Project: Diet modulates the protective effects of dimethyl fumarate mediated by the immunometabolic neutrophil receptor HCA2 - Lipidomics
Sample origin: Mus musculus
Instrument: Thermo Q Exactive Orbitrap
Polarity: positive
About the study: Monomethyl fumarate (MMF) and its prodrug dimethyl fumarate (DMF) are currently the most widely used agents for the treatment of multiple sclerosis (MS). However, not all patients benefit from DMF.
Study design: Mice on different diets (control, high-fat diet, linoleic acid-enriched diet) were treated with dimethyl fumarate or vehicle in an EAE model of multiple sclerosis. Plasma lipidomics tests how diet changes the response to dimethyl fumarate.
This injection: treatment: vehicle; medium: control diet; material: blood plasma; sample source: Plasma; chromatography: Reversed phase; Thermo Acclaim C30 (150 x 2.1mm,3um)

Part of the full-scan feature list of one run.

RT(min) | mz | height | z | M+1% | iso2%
1.67 | 301.0960 | 1.0e6 | - | - | -
1.67 | 586.1901 | 8.6e5 | 1 | 25 | -
1.67 | 603.1251 | 8.1e5 | 1 | 29 | 91
1.67 | 338.1451 | 5.9e5 | - | - | -
1.67 | 798.5075 | 4.0e5 | - | - | -
1.67 | 471.2646 | 3.7e5 | - | - | -
1.67 | 264.1938 | 3.4e5 | - | - | -
1.67 | 410.2874 | 3.3e5 | - | - | -
1.67 | 458.3448 | 2.6e5 | - | - | -
1.67 | 618.1725 | 2.6e5 | - | - | -
1.67 | 797.2985 | 2.3e5 | - | - | -
1.71 | 316.1633 | 1.6e6 | 1 | 26 | -
1.71 | 753.4710 | 9.0e5 | 1 | 51 | 20
1.71 | 761.3222 | 8.5e5 | 1 | 35 | 27
1.71 | 611.3131 | 5.2e5 | - | - | -
1.71 | 279.0984 | 4.7e5 | - | - | -
1.71 | 435.2115 | 4.7e5 | - | - | -
1.71 | 453.1644 | 4.6e5 | - | - | -
1.71 | 419.2375 | 4.6e5 | - | - | -
1.71 | 734.3850 | 4.6e5 | 1 | 62 | -
1.71 | 755.3144 | 4.4e5 | 1 | 54 | -
1.71 | 514.3496 | 4.0e5 | - | - | -
1.71 | 769.4441 | 3.8e5 | - | - | -
1.71 | 739.3407 | 3.7e5 | 1 | 59 | -
1.71 | 538.3473 | 3.6e5 | - | - | -
1.71 | 620.1696 | 3.4e5 | - | - | -
1.71 | 756.3676 | 3.2e5 | - | - | -
1.71 | 415.2085 | 3.2e5 | - | - | -
1.71 | 368.2768 | 2.7e5 | - | - | -
1.71 | 344.2771 | 2.7e5 | - | - | -
1.71 | 256.2978 | 2.4e5 | - | - | -
1.71 | 664.7580 | 2.4e5 | - | - | -
1.71 | 1137.5076 | 2.4e5 | - | - | -
1.71 | 303.1207 | 2.2e5 | - | - | -
1.71 | 437.1905 | 2.2e5 | - | - | -
1.74 | 409.2532 | 3.7e6 | 1 | 20 | -
1.74 | 425.2269 | 2.8e6 | 1 | 27 | -
1.74 | 379.1277 | 1.7e6 | - | - | -
1.74 | 365.2748 | 8.0e5 | 1 | 23 | -
1.74 | 343.2928 | 4.8e5 | - | - | -
1.74 | 560.3304 | 3.1e5 | - | - | -
1.74 | 681.1504 | 2.5e5 | - | - | -
1.74 | 411.2694 | 2.4e5 | - | - | -
1.74 | 542.3199 | 2.3e5 | - | - | -
1.74 | 461.2034 | 2.2e5 | - | - | -
1.78 | 358.1985 | 7.2e5 | 1 | 24 | -
1.78 | 678.1916 | 6.9e5 | 1 | 35 | 23
1.78 | 536.3310 | 5.7e5 | - | - | -
1.78 | 381.2485 | 4.7e5 | - | - | -
1.78 | 697.1242 | 3.8e5 | - | - | -
1.78 | 584.3306 | 3.1e5 | - | - | -
1.78 | 367.2426 | 2.7e5 | - | - | -
1.78 | 712.1717 | 2.4e5 | - | - | -
1.78 | 351.2504 | 2.1e5 | - | - | -
1.80 | 676.1948 | 1.6e6 | - | - | -
1.80 | 674.1978 | 1.2e6 | 1 | 32 | -
1.80 | 636.1615 | 2.4e5 | - | - | -
1.83 | 355.2600 | 3.9e5 | 1 | 27 | -
1.83 | 304.2972 | 2.3e5 | - | - | -
1.85 | 540.3618 | 5.3e5 | 1 | 29 | -
1.85 | 848.3687 | 2.4e5 | 1 | 46 | 70
1.85 | 394.2915 | 2.1e5 | - | - | -
1.87 | 703.3148 | 2.7e5 | 1 | 38 | 67
1.90 | 370.2918 | 8.0e5 | 1 | 23 | -
1.90 | 337.2318 | 2.6e5 | - | - | -
1.92 | 766.1996 | 3.9e5 | 1 | 35 | -
1.92 | 490.2888 | 3.5e5 | 1 | 25 | -
1.92 | 415.2012 | 2.5e5 | - | - | -
1.95 | 335.2164 | 1.2e6 | 1 | 19 | -
1.95 | 351.1902 | 6.9e5 | 1 | 19 | -
1.95 | 768.1971 | 6.6e5 | 1 | 39 | 68
1.95 | 413.2839 | 4.1e5 | 1 | 24 | -
1.95 | 277.2139 | 2.8e5 | - | - | -
1.95 | 318.2376 | 2.2e5 | - | - | -
1.97 | 396.3077 | 2.6e5 | - | - | -
2.00 | 439.2745 | 3.5e6 | 1 | 29 | 4
2.09 | 492.3054 | 1.4e6 | 1 | 26 | -
2.09 | 264.2304 | 3.4e5 | - | - | -
2.09 | 389.9702 | 2.1e5 | - | - | -
2.11 | 305.2453 | 5.3e5 | 1 | 22 | -
2.11 | 737.3040 | 3.0e5 | 1 | 52 | 19
2.11 | 716.3754 | 2.9e5 | 1 | 44 | -
2.11 | 721.3303 | 2.8e5 | - | - | -
2.11 | 514.2883 | 2.6e5 | - | - | -
2.13 | 860.2008 | 2.5e5 | - | - | -
2.16 | 580.2767 | 1.3e6 | 1 | 29 | 10
2.16 | 588.3025 | 4.2e5 | 1 | 30 | -
2.16 | 536.3316 | 2.9e5 | - | - | -
2.16 | 422.3238 | 2.2e5 | - | - | -
2.18 | 455.2700 | 8.5e6 | 1 | 30 | 4
2.18 | 564.3029 | 3.2e6 | 1 | 30 | -
2.18 | 394.3291 | 1.3e6 | 1 | 26 | -
2.18 | 372.3084 | 1.2e6 | 1 | 23 | -
2.18 | 505.2296 | 8.1e5 | 1 | 31 | -
2.18 | 524.3104 | 5.1e5 | 1 | 32 | -
2.18 | 347.0151 | 2.3e5 | - | - | -
2.18 | 712.2005 | 2.1e5 | - | - | -
2.22 | 393.3062 | 4.5e5 | - | - | -
2.22 | 371.3244 | 4.5e5 | - | - | -
2.22 | 268.2617 | 2.1e5 | - | - | -
